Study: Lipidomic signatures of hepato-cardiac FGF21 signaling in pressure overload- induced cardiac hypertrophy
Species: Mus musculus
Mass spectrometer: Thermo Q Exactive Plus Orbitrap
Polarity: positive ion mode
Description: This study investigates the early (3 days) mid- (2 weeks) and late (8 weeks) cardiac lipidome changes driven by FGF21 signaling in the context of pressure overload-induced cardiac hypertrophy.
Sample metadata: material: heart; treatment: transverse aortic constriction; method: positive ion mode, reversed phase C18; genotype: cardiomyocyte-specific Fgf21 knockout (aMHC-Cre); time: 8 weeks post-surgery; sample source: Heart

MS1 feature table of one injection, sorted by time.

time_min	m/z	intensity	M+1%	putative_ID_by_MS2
19.02	208.1811	1.7e7	12	C12H22N3+
19.02	251.1867	1.6e7	14
19.02	250.2026	1.6e7	12
19.02	278.2340	1.5e7	15
19.02	235.1919	1.5e7	15	C13H23N4+
19.02	225.2074	1.4e7	-
19.02	206.1654	1.4e7	11
19.02	210.1967	1.4e7	11	C12H24N3+
19.02	211.1918	1.3e7	-	C11H23N4+
19.02	195.1858	1.2e7	16
19.02	291.2543	1.2e7	-
19.02	245.1650	1.1e7	14
19.02	275.2232	1.1e7	18
19.02	192.1498	1.1e7	11
19.02	186.1240	1.1e7	-
19.02	229.1701	1.1e7	-
19.02	179.1545	1.1e7	13
19.02	237.2074	1.0e7	-
19.02	262.1915	1.0e7	15
19.02	253.1659	1.0e7	-
19.02	255.2179	1.0e7	-
19.02	212.1759	9.7e6	-
19.02	223.1918	9.6e6	-
19.02	167.1181	9.4e6	10
19.02	234.1967	9.3e6	-
19.02	193.1702	9.2e6	16
19.02	251.2230	9.0e6	13
19.02	213.1599	8.5e6	-
19.02	220.1811	8.5e6	-
19.02	182.1655	8.4e6	-
19.02	196.1447	8.4e6	-
19.02	267.2543	8.2e6	16
19.02	262.2279	8.0e6	-
19.02	221.1763	7.9e6	-	C12H21N4+
19.02	227.1867	7.4e6	-
19.02	210.1604	7.3e6	-
19.02	287.2118	7.1e6	-
19.02	253.2023	6.9e6	-
19.02	231.1494	6.8e6	-
19.02	278.2228	6.8e6	-
19.02	214.1552	6.8e6	-
19.02	240.2071	6.5e6	-
19.02	197.1288	6.3e6	-
19.02	266.2339	6.1e6	-
19.02	208.1447	6.1e6	-	C11H18N3O+
19.02	226.1915	5.8e6	-
19.02	293.2335	5.8e6	-
19.02	198.1603	5.6e6	-
19.02	200.1397	5.5e6	-	C9H18N3O2+
19.02	267.2179	5.3e6	-
19.02	280.2132	5.2e6	-
19.02	295.2605	5.1e6	-
19.02	166.1341	5.1e6	-
19.02	222.1965	5.1e6	-
19.02	184.1446	5.0e6	-	C9H18N3O+
19.02	154.1341	4.8e6	-
19.02	239.2230	4.8e6	-
19.02	281.2335	4.7e6	-
19.02	207.1858	4.7e6	-
19.02	181.1702	4.6e6	-
19.02	265.2386	4.5e6	-
19.02	300.2071	4.5e6	-
19.02	249.1711	4.5e6	-
19.02	236.1869	4.4e6	-
19.02	253.2386	4.4e6	-
19.02	247.1918	4.3e6	-
19.02	224.1395	4.3e6	-
19.02	150.1280	4.2e6	-	C10H16N+
19.02	153.1025	4.2e6	-
19.02	168.1497	4.1e6	-
19.02	263.1868	4.1e6	-
19.02	288.2434	3.9e6	-
19.02	261.2074	3.8e6	-
19.02	152.1184	3.4e6	-
19.02	212.1396	3.3e6	-
19.02	157.1701	3.3e6	-
19.02	266.1975	3.2e6	-
19.02	224.2122	3.2e6	-
19.02	261.1599	3.2e6	-
19.02	185.2015	3.2e6	-
19.02	238.2026	3.2e6	-
19.02	209.2015	3.0e6	-
19.02	278.1976	2.9e6	-
19.02	221.2016	2.9e6	-
19.02	292.2385	2.8e6	-
19.02	183.1132	2.8e6	-
19.02	307.2493	2.8e6	-
19.02	225.1711	2.7e6	-
19.02	296.2445	2.7e6	-
19.02	264.1707	2.6e6	-
19.02	268.2020	2.6e6	-
19.02	289.2387	2.6e6	-
19.02	201.1236	2.6e6	-
19.02	252.1817	2.5e6	-
19.02	209.1762	2.4e6	-
19.02	293.2448	2.4e6	-
19.02	303.2180	2.3e6	-
19.02	272.2122	2.3e6	-
19.02	207.1606	2.2e6	-
19.02	318.2653	2.1e6	-
19.02	289.2024	2.0e6	-
19.02	193.1451	2.0e6	-
19.02	223.1553	1.9e6	-
19.02	183.1859	1.9e6	-
19.02	269.1972	1.9e6	-
19.02	235.1556	1.9e6	-
19.02	173.1288	1.8e6	-
19.02	210.1684	1.8e6	-
19.02	304.2133	1.8e6	-
19.02	211.1556	1.8e6	-
19.02	224.1870	1.7e6	-
19.02	320.2446	1.7e6	-
19.02	236.2123	1.7e6	-
19.02	295.2128	1.7e6	-
19.02	268.2131	1.7e6	-
19.02	285.1921	1.6e6	-
19.02	157.0974	1.6e6	-
19.02	180.1134	1.5e6	-
19.02	282.2288	1.5e6	-
19.02	282.2176	1.5e6	-
19.02	319.2607	1.5e6	-
19.02	279.2542	1.4e6	-
19.02	322.2489	1.4e6	-
19.02	220.1891	1.4e6	-
19.02	239.1503	1.3e6	-
19.02	170.1290	1.3e6	-
19.02	265.1660	1.3e6	-
19.02	309.2761	1.3e6	-
19.02	236.1397	1.3e6	-
19.02	299.2230	1.1e6	-
19.02	171.1130	1.1e6	-
19.02	321.2286	1.1e6	-
19.05	264.2072	1.9e7	15
19.05	265.2024	1.7e7	14
19.05	248.1759	1.0e7	16
19.05	279.2179	8.9e6	14
19.05	239.1867	6.2e6	-
19.05	182.1292	4.6e6	-
19.05	263.1756	4.4e6	-
19.05	168.1134	3.7e6	-
19.05	294.2289	3.3e6	-
19.05	255.1816	2.7e6	-
19.05	241.1660	2.4e6	-
19.05	281.2447	2.3e6	-
19.05	283.2129	1.8e6	-
19.05	297.2286	1.3e6	-
19.05	305.1972	1.1e6	-
19.05	228.1345	1.1e6	-
19.05	339.2868	9.5e5	-
19.62	177.1238	1.1e6	-
